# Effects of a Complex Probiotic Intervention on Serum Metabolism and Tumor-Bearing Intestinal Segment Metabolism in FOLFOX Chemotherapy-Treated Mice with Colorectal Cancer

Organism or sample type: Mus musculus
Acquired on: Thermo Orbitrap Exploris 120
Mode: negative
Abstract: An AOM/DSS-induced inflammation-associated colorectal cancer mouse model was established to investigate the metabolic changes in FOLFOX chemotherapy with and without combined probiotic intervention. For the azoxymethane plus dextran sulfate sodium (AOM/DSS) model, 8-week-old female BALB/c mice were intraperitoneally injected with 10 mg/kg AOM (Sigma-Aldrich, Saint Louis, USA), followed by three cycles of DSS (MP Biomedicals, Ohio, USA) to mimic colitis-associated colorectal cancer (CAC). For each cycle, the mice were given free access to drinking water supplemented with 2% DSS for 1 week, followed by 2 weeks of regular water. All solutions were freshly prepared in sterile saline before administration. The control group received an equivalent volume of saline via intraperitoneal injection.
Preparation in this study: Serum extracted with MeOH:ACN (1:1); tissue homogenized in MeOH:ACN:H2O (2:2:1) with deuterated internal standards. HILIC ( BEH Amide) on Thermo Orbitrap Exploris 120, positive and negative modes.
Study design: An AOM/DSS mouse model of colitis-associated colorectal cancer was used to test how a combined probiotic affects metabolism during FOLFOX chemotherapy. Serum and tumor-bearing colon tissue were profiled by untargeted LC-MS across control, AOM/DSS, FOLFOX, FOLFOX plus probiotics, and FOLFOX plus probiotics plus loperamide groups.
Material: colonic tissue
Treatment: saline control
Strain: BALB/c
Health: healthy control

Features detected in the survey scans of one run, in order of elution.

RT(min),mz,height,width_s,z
4.29,338.065,5.4e5,4,-
4.29,289.948,4.5e5,20,-
4.29,196.975,2.5e5,4,-
4.29,448.003,2.3e5,4,-
4.30,201.025,1.1e6,42,-
4.30,270.938,1.1e6,20,-
4.30,272.882,2.4e5,16,-
4.30,274.140,2.0e5,4,-
4.30,384.994,1.8e5,11,-
4.30,581.132,1.6e5,4,-
4.30,288.995,1.6e5,4,-
4.30,404.046,1.5e5,6,-
4.30,252.942,1.5e5,4,-
4.31,232.952,1.5e6,4,-
4.31,317.027,1.5e6,3,-
4.31,244.970,1.2e6,4,-
4.31,310.956,9.6e5,3,-
4.31,310.929,8.6e5,4,-
4.31,322.043,7.7e5,6,1
4.31,214.941,6.7e5,4,-
4.31,254.899,5.7e5,4,-
4.31,366.925,5.0e5,16,1
4.31,581.085,4.6e5,3,-
4.31,176.956,3.0e5,5,-
4.31,269.942,2.8e5,20,-
4.31,348.915,2.7e5,17,1
4.31,347.001,2.5e5,4,-
4.31,258.959,2.4e5,5,-
4.31,274.933,2.2e5,6,-
4.31,198.954,2.0e5,19,-
4.31,332.938,1.8e5,3,-
4.31,239.952,1.4e5,6,-
4.31,324.972,1.4e5,3,-
4.31,266.951,1.4e5,4,-
4.32,311.975,1.5e5,4,-
4.34,289.032,1.4e6,5,1
4.34,262.953,5.3e5,18,-
4.34,299.005,1.5e5,23,-
4.34,340.929,1.5e5,16,-
4.35,362.049,1.0e6,6,1
4.35,189.003,2.8e5,4,-
4.35,384.031,1.9e5,6,-
4.36,289.114,6.3e5,4,1
4.36,314.975,2.1e5,3,-
4.36,311.096,1.4e5,4,-
4.37,610.111,6.1e5,4,1
4.37,200.965,3.2e5,18,-
4.37,172.957,2.5e5,20,-
4.38,154.947,1.8e5,20,-
4.40,294.992,1.2e6,6,1
4.40,425.079,1.2e6,6,1
4.40,293.996,3.2e5,6,-
4.40,447.061,2.3e5,4,-
4.40,191.028,1.8e5,49,-
4.41,372.969,5.6e5,6,1
4.41,341.024,5.2e5,12,1
4.41,553.090,5.1e5,3,-
4.41,343.999,2.6e5,7,-
4.41,370.998,2.2e5,7,-
4.41,191.028,1.7e5,6,-
4.41,371.973,1.7e5,4,-
4.41,281.003,1.5e5,6,-
4.42,349.016,7.7e5,4,-
4.42,258.037,2.7e5,8,-
4.42,541.032,2.6e5,3,-
4.42,639.009,2.0e5,3,-
4.42,336.999,2.0e5,4,-
4.42,292.946,1.4e5,3,-
4.43,519.050,1.3e6,4,1
4.43,378.980,1.0e6,4,1
4.43,476.957,7.8e5,4,1
4.43,394.954,3.7e5,4,-
4.43,492.931,3.3e5,4,-
4.43,177.003,3.2e5,4,-
4.43,416.964,2.8e5,8,-
4.43,298.930,2.6e5,6,-
4.43,498.939,2.5e5,4,-
4.43,514.913,2.1e5,4,-
4.43,596.915,2.1e5,4,-
4.43,260.975,1.6e5,6,-
4.43,376.028,1.4e5,3,-
4.44,415.003,1.2e6,4,1
4.44,310.956,8.1e5,5,-
4.44,347.001,5.4e5,6,-
4.44,574.934,5.1e5,4,-
4.44,445.014,2.2e5,8,-
4.44,312.917,2.2e5,4,-
4.44,523.056,2.0e5,9,-
4.44,590.907,2.0e5,4,-
4.44,662.155,1.9e5,4,-
4.44,358.947,1.8e5,7,-
4.44,324.972,1.7e5,5,-
4.44,451.047,1.6e5,4,-
4.44,357.980,1.5e5,4,-
4.44,612.889,1.5e5,4,-
4.44,274.871,1.5e5,4,-
4.45,252.942,8.3e5,6,-
4.45,184.985,6.9e5,18,-
4.45,254.899,6.1e5,8,-
4.45,454.975,4.3e5,8,-
4.45,273.001,3.8e5,3,-
4.45,340.967,1.7e5,6,-
4.45,242.990,1.7e5,8,-
4.45,314.027,1.5e5,2,-
4.47,582.116,1.3e6,3,1
4.47,252.951,6.9e5,8,-
4.47,326.988,1.5e5,12,-
4.48,477.906,1.8e5,9,-
4.48,400.040,1.6e5,6,-
4.48,493.879,1.5e5,9,-
4.49,379.928,2.2e5,7,-
4.49,575.882,2.0e5,8,-
4.49,231.134,1.6e5,3,-
4.49,667.849,1.5e5,9,-
4.49,689.831,1.5e5,8,-
4.49,591.855,1.5e5,9,-
4.50,136.964,4.9e5,3,-
4.50,387.116,4.2e5,5,1
4.50,275.943,3.2e5,8,-
4.50,553.901,3.1e5,9,-
4.50,303.012,2.2e5,5,1
4.50,569.873,1.8e5,8,-
4.50,395.902,1.4e5,9,-
4.51,306.961,1.4e6,3,-
4.51,259.970,9.4e5,9,-
4.51,357.946,9.2e5,8,-
4.51,455.924,6.6e5,8,-
4.51,672.936,6.4e5,6,-
4.51,694.919,5.6e5,6,-
4.51,158.925,5.2e5,21,-
4.51,433.941,4.7e5,7,-
4.51,281.030,4.5e5,5,-
4.51,209.029,4.4e5,51,-
4.51,596.942,3.8e5,6,-
4.51,329.986,3.7e5,3,-
4.51,715.980,3.5e5,5,-
4.51,651.876,3.5e5,8,-
4.51,400.988,3.3e5,5,-
4.51,813.957,3.0e5,4,-
4.51,258.985,3.0e5,3,-
4.51,618.002,2.8e5,4,-
4.51,222.014,2.8e5,9,-
4.51,219.977,2.8e5,7,-
4.51,471.897,2.8e5,8,-
4.51,498.966,2.6e5,6,-
4.51,476.983,2.0e5,5,-
4.51,710.892,1.9e5,6,-
4.51,737.962,1.8e5,4,-
4.51,234.940,1.7e5,3,-
4.51,612.915,1.7e5,6,-
4.51,835.938,1.6e5,5,-
4.51,716.901,1.5e5,5,-
4.52,335.965,5.5e5,7,-
4.52,574.959,5.0e5,6,-
4.52,373.921,3.1e5,8,-
4.52,770.913,3.0e5,5,-
4.52,792.895,2.9e5,6,-
4.52,296.981,2.1e5,19,-
4.52,749.853,1.7e5,8,-
4.53,531.917,4.5e5,7,-
4.53,390.899,3.1e5,9,-
4.53,673.858,1.9e5,8,-
4.53,629.894,1.6e5,9,-
4.53,555.863,1.4e5,9,-
4.55,400.027,5.8e5,3,-
4.55,165.040,2.9e5,48,-
4.55,178.884,1.7e5,11,-
4.56,305.067,1.5e6,3,2
4.56,709.119,1.1e6,3,1
4.56,633.124,2.4e5,3,-
4.56,330.095,2.3e5,7,-
4.56,731.101,2.3e5,3,-
4.56,667.062,1.9e5,3,-
4.56,807.096,1.9e5,3,-
4.56,368.050,1.8e5,7,-
4.56,462.065,1.6e5,3,-
4.57,510.860,1.9e5,22,-
4.57,198.964,1.9e5,5,-
4.57,526.831,1.4e5,23,-
4.58,358.964,2.9e5,4,-
4.58,286.980,1.4e5,7,-
4.58,314.991,1.4e5,15,-
4.58,196.950,1.4e5,21,-
4.60,519.030,5.5e5,7,1
4.60,421.053,3.5e5,7,-
4.60,617.006,2.7e5,6,-
4.60,714.983,2.3e5,7,-
4.60,812.959,1.7e5,7,-
4.60,736.964,1.6e5,7,-
4.61,111.008,1.1e6,48,1
4.61,323.076,3.2e5,6,-
4.61,541.012,2.0e5,7,-
4.61,638.989,1.9e5,7,-
4.62,168.042,1.9e6,8,1
4.62,463.100,4.8e5,6,1
4.62,425.144,2.5e5,5,1
4.62,392.071,1.5e5,5,-
4.63,378.011,1.3e6,9,-
4.63,561.076,7.1e5,6,1
4.63,399.993,5.7e5,10,-
4.63,855.006,2.8e5,6,-
4.63,513.944,2.5e5,11,-
4.63,583.059,2.5e5,7,1
4.63,681.035,2.2e5,7,1
4.63,415.967,2.0e5,10,-
4.63,545.103,1.8e5,6,-
4.65,475.988,1.8e6,9,-
4.65,573.964,8.6e5,9,-
4.65,659.053,5.4e5,6,-
4.65,595.947,5.2e5,11,-
4.65,757.030,3.6e5,7,-
4.65,362.037,2.6e5,8,-
4.65,671.941,2.4e5,9,-
4.65,779.011,1.8e5,7,-
4.65,709.896,1.5e5,10,-
4.65,876.987,1.5e5,7,-
4.66,89.991,3.0e5,71,-
4.66,611.920,2.2e5,10,-
4.67,497.970,6.5e5,11,1
4.67,693.923,3.5e5,10,-
4.67,191.030,2.2e5,39,-
4.68,338.987,7.1e5,9,1
4.68,519.953,1.7e5,11,-
4.68,791.899,1.6e5,9,-
4.68,617.929,1.5e5,12,-
4.72,186.964,1.4e6,33,-
4.72,412.881,8.9e5,27,-
4.72,194.937,7.5e5,22,-
4.72,330.879,4.4e5,41,-
4.72,428.855,3.7e5,28,-
4.72,512.821,2.1e5,9,-
4.72,191.007,2.0e5,49,-
4.72,414.845,1.5e5,11,-
4.73,314.904,1.4e6,41,-
4.73,334.878,8.4e5,11,1
4.73,532.842,2.7e5,16,-
4.75,236.902,1.2e6,26,-
4.75,314.879,5.7e5,30,-
4.75,434.864,3.9e5,28,-
4.75,450.838,3.1e5,28,-
4.75,174.937,2.2e5,10,-
4.75,534.803,1.6e5,12,-
4.75,394.845,1.5e5,9,-
4.76,216.928,1.4e6,46,-
4.76,198.917,5.6e5,46,-
4.76,352.860,3.5e5,33,-
4.76,197.894,2.5e5,11,-
4.76,548.814,2.2e5,18,-
4.76,312.941,1.4e5,7,-
4.77,291.082,2.1e5,28,-
4.77,454.837,2.0e5,29,-
4.79,467.034,4.1e5,8,1
4.79,369.058,1.5e5,9,-
4.80,228.920,1.5e6,28,-
4.80,173.104,1.5e6,11,1
4.80,270.938,1.3e6,31,-
4.80,343.993,3.6e5,10,1
4.80,269.942,3.3e5,32,-
4.80,271.080,2.9e5,13,-
4.80,391.039,2.8e5,14,-
4.80,565.010,1.7e5,7,-
4.81,489.017,2.7e5,10,-
4.81,156.936,2.4e5,31,-
4.81,255.106,2.4e5,16,-
4.81,586.993,1.8e5,9,-
4.82,232.901,4.1e5,47,-
4.82,293.062,3.5e5,13,-
4.82,271.938,1.5e5,32,-
4.84,336.886,5.0e5,31,-
4.84,159.965,3.7e5,47,-
4.86,145.098,5.3e5,12,-
4.86,265.056,1.6e5,10,-
4.88,133.014,1.8e6,8,-
4.88,323.145,2.6e5,7,-
4.88,421.121,2.2e5,6,-
4.90,281.014,1.9e5,30,-
4.96,118.998,5.2e5,31,-
4.96,274.989,2.1e5,25,-
4.96,281.978,1.6e5,35,-
4.98,356.860,2.6e5,30,-
5.01,116.982,2.4e5,38,-
5.01,90.027,1.4e5,108,-
5.03,210.972,1.2e6,34,-
5.03,209.975,3.1e5,34,-
5.04,330.995,3.4e5,31,1
5.04,385.005,1.8e5,22,-
5.06,456.846,1.4e5,29,-
5.06,280.908,1.4e5,34,-
5.08,472.820,1.5e5,29,-
5.10,294.992,1.3e6,27,-
5.10,313.003,5.1e5,34,-
5.10,274.871,4.3e5,19,-
5.10,293.996,3.1e5,27,-
5.10,314.857,2.1e5,21,-
5.11,298.930,3.8e5,37,-
5.13,450.947,3.3e5,20,1
5.13,256.918,1.5e5,38,-
5.14,372.969,1.8e6,21,1
5.14,287.952,1.6e6,31,-
5.14,195.905,9.6e5,23,1
5.14,289.948,7.3e5,31,-
5.14,116.928,5.8e5,30,-
5.14,312.854,5.0e5,22,-
5.14,371.973,4.5e5,21,-
5.14,348.915,4.3e5,30,-
5.14,290.945,4.1e5,28,-
5.14,310.854,3.5e5,22,-
5.14,192.911,3.5e5,23,-
5.14,306.856,3.1e5,21,-
5.14,311.855,2.3e5,22,-
5.14,308.854,1.9e5,22,-
5.14,352.848,1.8e5,19,-
5.14,374.844,1.6e5,29,-
5.14,284.918,1.5e5,18,-
5.14,270.888,1.5e5,11,-
5.14,176.895,1.4e5,18,-
5.15,234.913,1.6e6,19,-
5.15,252.923,1.2e6,19,-
5.15,312.890,7.1e5,17,1
5.15,350.859,4.9e5,18,1
5.15,330.900,4.9e5,15,1
5.15,246.949,4.2e5,32,-
5.15,309.855,3.6e5,21,-
5.15,196.903,3.0e5,22,-
5.15,276.894,2.8e5,31,-
5.15,274.880,2.2e5,18,-
5.15,260.975,2.1e5,35,-
5.15,235.912,1.6e5,18,-
5.15,396.854,1.6e5,27,-
5.15,263.951,1.4e5,24,-
5.17,366.926,1.8e6,22,1
5.17,262.952,1.3e6,24,-
5.17,340.929,9.6e5,18,1
5.17,82.954,6.4e5,36,-
5.17,273.882,5.4e5,20,-
5.17,444.903,4.0e5,18,1
5.17,390.980,2.8e5,24,1
5.17,84.951,2.2e5,36,-
5.17,387.832,1.6e5,16,-
5.18,365.929,4.6e5,21,-
5.18,390.831,2.5e5,14,1
5.18,311.168,2.5e5,24,1
5.18,200.943,2.3e5,22,-
5.18,388.831,1.9e5,14,-
5.18,240.870,1.7e5,24,-
5.18,301.905,1.5e5,35,-
5.18,236.987,1.4e5,16,-
5.19,178.972,8.4e5,48,-
5.19,181.947,3.8e5,38,-
5.19,254.882,2.0e5,11,-
5.19,499.148,1.7e5,16,1
5.19,260.909,1.6e5,17,-
5.20,294.905,1.4e5,28,-
5.21,166.983,5.9e5,33,-
5.21,154.062,2.4e5,38,-
5.21,173.965,1.8e5,28,-
5.23,282.957,2.2e5,24,-
5.24,247.989,3.0e5,29,-
5.24,227.004,2.5e5,35,-
5.24,173.957,1.5e5,18,-
5.25,172.957,1.4e6,23,-
5.28,154.947,8.6e5,23,-
5.28,232.924,3.4e5,23,-
5.28,236.952,2.9e5,27,1
5.28,232.978,2.2e5,21,-
5.29,313.930,7.0e5,20,-
5.29,336.897,3.6e5,27,1
5.29,314.928,2.0e5,26,-
5.29,196.994,1.9e5,26,-
5.29,237.950,1.8e5,21,-
5.30,283.028,1.5e5,32,1
5.30,254.959,1.4e5,62,-
5.34,223.019,2.0e5,26,-
5.36,278.000,1.4e5,24,-
5.45,418.902,1.8e5,33,-
5.46,275.934,1.6e5,34,-
5.48,276.931,6.5e5,36,-
5.48,278.928,1.7e5,36,-
